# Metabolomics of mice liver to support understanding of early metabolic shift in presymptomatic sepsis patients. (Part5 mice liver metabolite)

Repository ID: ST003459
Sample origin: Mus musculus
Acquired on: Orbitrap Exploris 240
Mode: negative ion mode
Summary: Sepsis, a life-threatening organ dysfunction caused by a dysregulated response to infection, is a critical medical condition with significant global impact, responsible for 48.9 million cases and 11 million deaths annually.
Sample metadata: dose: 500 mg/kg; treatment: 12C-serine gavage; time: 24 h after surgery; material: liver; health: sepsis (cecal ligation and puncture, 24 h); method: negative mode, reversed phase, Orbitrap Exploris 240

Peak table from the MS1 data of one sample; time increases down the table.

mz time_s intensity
462.878 786 5.1e4
522.776 786 3.7e4
325.906 786 3.5e4
372.901 786 3.4e4
744.785 788 3.4e4
250.884 788 5.8e4
544.819 788 3.6e4
468.816 788 3.3e4
496.790 789 4.9e4
172.894 789 3.8e4
556.720 789 3.6e4
128.871 789 3.3e4
156.895 790 4.0e4
324.908 790 3.4e4
624.755 790 4.0e4
262.858 790 3.7e4
553.876 790 3.4e4
223.901 791 1.2e5
212.921 792 5.9e4
235.827 792 5.1e4
199.851 792 4.3e4
216.870 792 4.0e4
104.929 792 5.1e4
561.865 792 4.4e4
535.807 792 3.5e4
483.792 792 3.4e4
102.934 793 8.6e4
289.895 793 3.9e4
141.936 793 3.5e4
257.920 793 3.9e4
525.772 793 3.5e4
579.813 793 3.3e4
221.954 793 3.2e4
426.829 794 3.9e4
256.868 794 3.5e4
498.850 794 3.4e4
617.767 795 4.0e4
318.798 795 3.4e4
102.933 795 7.5e4
251.915 795 5.0e4
218.868 795 3.8e4
130.984 795 3.3e4
462.878 796 7.5e4
393.894 796 4.0e4
519.778 796 3.7e4
146.884 796 3.3e4
507.876 797 3.9e4
325.906 797 3.5e4
355.849 797 3.9e4
320.833 797 3.6e4
738.767 798 4.7e4
669.749 798 3.5e4
100.953 799 3.2e4
102.934 799 9.5e4
302.874 799 4.3e4
294.880 799 4.1e4
679.705 799 3.6e4
384.874 800 4.1e4
191.936 800 3.5e4
135.899 800 3.4e4
142.929 801 4.0e4
244.884 801 3.7e4
260.902 801 3.2e4
452.923 802 4.1e4
624.707 802 3.8e4
182.902 802 3.6e4
657.717 802 3.5e4
223.902 803 1.2e5
333.865 803 4.5e4
451.808 803 4.2e4
101.981 803 3.8e4
114.949 803 3.8e4
204.974 803 3.7e4
308.864 803 4.5e4
489.825 803 3.7e4
199.887 804 3.8e4
462.877 805 6.3e4
654.721 805 3.7e4
417.849 806 4.6e4
193.839 806 3.8e4
117.000 806 3.5e4
582.881 807 5.0e4
463.890 807 3.9e4
261.881 807 3.5e4
147.942 807 3.2e4
305.870 807 5.3e4
246.908 807 3.4e4
474.781 808 3.7e4
679.705 808 3.5e4
426.829 808 3.2e4
327.831 809 5.2e4
173.876 809 4.4e4
619.767 809 4.2e4
522.776 809 3.4e4
468.816 809 3.7e4
214.880 809 3.3e4
481.793 810 4.1e4
367.877 810 4.0e4
324.846 810 3.4e4
793.691 811 4.7e4
669.750 811 3.6e4
327.906 811 3.3e4
212.911 811 1.7e5
98.939 811 1.6e5
183.856 811 1.5e5
235.827 811 7.2e4
561.866 811 6.6e4
365.884 811 5.4e4
285.853 811 5.1e4
165.894 811 4.0e4
171.947 811 4.0e4
131.944 811 3.9e4
527.808 811 3.4e4
407.879 812 3.8e4
228.897 812 3.8e4
488.779 812 3.2e4
349.866 813 5.8e4
146.884 813 4.3e4
159.887 813 3.7e4
306.925 813 3.3e4
102.933 814 7.7e4
187.889 814 4.9e4
147.939 814 3.8e4
172.894 814 3.6e4
519.778 815 4.4e4
227.901 815 3.7e4
219.951 816 1.3e5
304.915 816 5.4e4
260.917 816 4.1e4
756.741 816 3.7e4
204.974 816 3.5e4
369.878 816 3.4e4
238.858 816 3.3e4
350.858 816 3.9e4
507.876 816 3.9e4
550.799 816 3.6e4
398.887 816 3.2e4
162.934 817 4.2e4
522.776 817 4.1e4
365.884 817 4.0e4
193.839 817 3.4e4
778.712 817 3.3e4
223.902 818 1.7e5
367.877 818 4.1e4
357.922 818 3.8e4
591.762 818 3.8e4
342.825 818 3.6e4
168.836 818 3.3e4
89.941 818 5.3e4
147.935 818 4.7e4
289.895 818 4.2e4
452.923 818 3.6e4
418.846 818 3.4e4
102.934 819 8.7e4
302.874 819 4.6e4
181.907 819 3.7e4
294.880 819 3.3e4
426.829 819 3.2e4
251.938 820 5.4e4
292.883 820 4.0e4
426.103 820 3.8e4
297.925 820 3.7e4
133.904 820 3.6e4
171.947 820 3.4e4
417.850 820 3.3e4
557.815 820 4.1e4
235.827 820 3.7e4
187.098 820 3.5e4
142.929 820 3.4e4
223.901 821 1.1e5
312.837 821 5.0e4
225.799 821 4.1e4
157.863 821 3.8e4
165.894 821 3.7e4
397.138 821 3.5e4
579.814 822 3.6e4
619.767 822 4.5e4
463.890 822 4.0e4
256.868 822 3.9e4
464.803 822 3.8e4
250.884 822 3.7e4
466.796 822 3.6e4
178.904 822 3.6e4
128.871 822 3.3e4
390.872 823 4.4e4
320.834 823 3.3e4
186.934 824 4.4e4
136.872 824 3.4e4
355.849 824 3.9e4
455.787 824 3.2e4
553.877 825 3.8e4
318.798 825 3.6e4
141.936 825 3.5e4
248.922 826 4.1e4
131.944 826 3.8e4
398.887 826 3.2e4
349.903 826 5.1e4
624.756 826 3.8e4
199.887 826 3.6e4
261.881 827 3.4e4
271.874 828 3.5e4
610.810 828 4.5e4
187.098 828 3.6e4
290.890 828 3.4e4
500.784 828 3.4e4
464.164 830 3.2e4
182.902 830 4.6e4
325.907 830 3.6e4
86.947 832 4.1e4
426.829 832 3.9e4
284.878 832 3.8e4
860.678 832 3.4e4
305.870 832 4.4e4
333.864 832 3.7e4
624.707 832 3.6e4
116.907 832 3.4e4
667.705 832 3.3e4
611.718 833 4.2e4
417.849 833 3.8e4
231.871 833 3.7e4
350.858 833 3.7e4
526.809 833 3.2e4
195.855 834 3.3e4
257.920 834 4.2e4
155.897 834 3.5e4
594.838 834 3.2e4
340.203 836 3.2e4
308.864 836 4.0e4
130.984 838 3.6e4
219.951 838 1.2e5
208.977 838 3.7e4
271.874 839 3.8e4
320.834 839 3.6e4
550.799 840 4.5e4
172.894 840 4.3e4
285.853 840 3.8e4
582.881 840 3.7e4
154.974 840 3.6e4
380.922 840 5.2e4
304.915 840 5.1e4
384.874 840 3.8e4
191.843 841 3.5e4
136.906 842 4.2e4
218.868 842 3.5e4
319.890 842 3.4e4
367.877 842 3.3e4
256.868 842 4.3e4
679.706 842 3.6e4
462.878 843 6.1e4
186.934 843 4.7e4
284.878 843 4.4e4
556.720 843 3.8e4
189.940 843 3.6e4
340.203 843 3.3e4
318.798 843 4.0e4
522.776 843 3.3e4
203.074 843 3.2e4
407.879 844 3.7e4
128.871 844 3.3e4
289.895 845 4.4e4
579.813 845 4.1e4
474.781 845 3.7e4
236.879 845 3.5e4
657.717 845 4.0e4
260.902 845 3.3e4
294.880 847 3.4e4
355.849 847 3.2e4
576.863 847 4.7e4
236.920 847 3.7e4
493.819 847 3.3e4
114.949 848 2.0e5
219.951 848 1.9e5
183.856 848 1.8e5
350.858 848 1.7e5
515.823 848 1.6e5
202.929 848 1.4e5
83.931 848 1.4e5
86.947 848 8.2e4
174.926 848 7.6e4
259.872 848 6.6e4
747.692 848 5.5e4
369.878 848 4.2e4
174.952 848 3.5e4
191.937 848 3.4e4
136.872 849 3.7e4
594.838 849 3.7e4
193.839 849 3.8e4
147.942 849 3.5e4
147.939 850 5.0e4
265.148 851 4.4e4
141.936 851 3.4e4
203.074 851 5.3e4
285.853 851 4.4e4
186.853 851 3.4e4
157.863 852 5.0e4
468.816 852 3.3e4
498.850 852 3.2e4
342.825 853 5.0e4
667.704 853 4.9e4
274.960 853 4.9e4
230.905 853 3.4e4
173.876 853 3.2e4
115.957 853 3.7e4
515.823 855 2.2e5
500.785 855 2.1e5
338.874 855 1.5e5
527.808 855 1.3e5
406.862 855 1.1e5
550.800 855 7.9e4
597.790 855 7.3e4
312.837 855 5.8e4
165.894 855 5.7e4
229.862 855 5.4e4
561.865 855 5.3e4
302.874 855 5.2e4
418.846 855 4.8e4
197.924 855 4.7e4
365.884 855 4.6e4
244.884 855 4.4e4
321.872 855 4.1e4
251.938 855 4.1e4
146.884 855 4.0e4
355.850 855 3.5e4
452.923 856 4.3e4
266.896 856 3.9e4
181.907 857 3.8e4
218.952 857 3.8e4
678.796 857 3.5e4
168.836 857 3.5e4
319.890 857 3.2e4
191.932 858 5.7e4
541.824 858 3.4e4
324.908 858 3.3e4
498.850 859 3.4e4
191.946 859 3.6e4
154.974 859 3.4e4
308.864 860 4.1e4
297.925 860 4.1e4
101.981 860 3.4e4
619.766 861 3.4e4
493.819 861 3.3e4
342.825 861 3.2e4
383.190 861 2.2e5
212.911 861 1.9e5
134.895 861 1.9e5
183.856 861 1.6e5
241.914 861 1.4e5
235.827 861 1.3e5
225.799 861 9.9e4
199.851 861 8.9e4
201.867 861 8.7e4
136.892 861 7.1e4
426.172 861 6.6e4
171.947 861 5.7e4
142.929 861 5.7e4
174.952 861 5.6e4
165.894 861 5.2e4
418.846 861 5.0e4
271.874 861 4.7e4
437.814 861 4.6e4
385.163 861 4.5e4
482.811 861 4.2e4
474.781 861 3.6e4
219.951 862 1.4e5
451.808 862 4.4e4
390.872 862 4.3e4
131.944 862 3.4e4
309.174 862 3.3e4
417.849 862 3.3e4
349.867 863 4.4e4
89.941 863 3.8e4
340.203 863 3.4e4
460.213 863 1.8e5
454.135 863 1.7e5
712.458 863 5.3e4
325.907 863 4.7e4
442.152 863 4.4e4
452.182 863 4.4e4
264.889 863 3.9e4
497.156 863 3.9e4
292.883 863 3.8e4
553.876 863 3.5e4
565.097 863 3.3e4
464.164 864 2.2e5
446.103 864 6.9e4
136.872 864 5.5e4
166.994 864 4.0e4
227.901 864 3.9e4
289.895 864 3.7e4
220.945 864 3.4e4
445.239 865 5.5e4
257.920 865 4.8e4
544.818 865 4.5e4
503.156 865 4.5e4
294.880 865 4.2e4
471.199 865 3.4e4
487.170 865 6.8e4
473.191 865 6.2e4
461.216 865 4.8e4
404.954 865 4.0e4
